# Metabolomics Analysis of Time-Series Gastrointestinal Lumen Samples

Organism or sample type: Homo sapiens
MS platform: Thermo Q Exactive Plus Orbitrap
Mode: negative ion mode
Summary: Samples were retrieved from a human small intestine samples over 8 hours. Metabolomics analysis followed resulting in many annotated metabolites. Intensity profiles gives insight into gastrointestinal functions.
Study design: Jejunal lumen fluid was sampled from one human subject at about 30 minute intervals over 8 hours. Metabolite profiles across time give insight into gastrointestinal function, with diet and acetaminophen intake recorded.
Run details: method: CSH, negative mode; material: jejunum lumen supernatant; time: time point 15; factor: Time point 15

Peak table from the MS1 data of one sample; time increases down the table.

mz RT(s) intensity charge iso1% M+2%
135.0343 360 2.2e5 - - -
211.2250 360 2.1e5 - - -
923.0163 360 1.7e5 2 88 -
226.0896 360 1.6e5 - - -
635.5333 360 1.4e5 - - -
692.5418 360 1.4e5 - - -
449.3109 361 6.3e5 1 25 -
710.5016 361 5.1e5 1 50 14
675.5186 361 5.0e5 1 49 -
433.3338 361 4.4e5 1 41 -
593.5245 361 4.4e5 1 62 -
152.6348 361 3.9e5 - - -
624.5195 361 3.6e5 - - -
910.0074 361 3.2e5 2 146 -
344.1342 361 2.6e5 - - -
146.6238 361 2.5e5 - - -
806.5905 361 2.3e5 - - -
577.4128 361 2.3e5 - - -
634.5507 361 2.1e5 - - -
152.6387 361 2.0e5 - - -
284.2667 361 1.9e5 - - -
619.4598 361 1.7e5 - - -
213.1330 361 1.6e5 - - -
382.9140 361 1.5e5 - - -
336.9088 361 1.4e5 - - -
146.6273 361 1.3e5 - - -
149.1313 361 1.0e5 - - -
610.2573 361 9.9e4 - - -
358.1500 361 7.0e5 1 16 -
378.2749 361 5.3e5 - - -
293.1749 361 4.9e5 1 13 -
830.6346 361 3.3e5 1 83 -
770.6136 361 3.1e5 - - -
279.2318 361 2.3e5 - - -
807.5932 361 1.9e5 1 72 -
533.4045 361 1.7e5 - - -
152.8859 361 1.5e5 - - -
157.0854 361 1.4e5 - - -
393.2829 362 3.1e5 - - -
379.2675 363 1.4e5 - - -
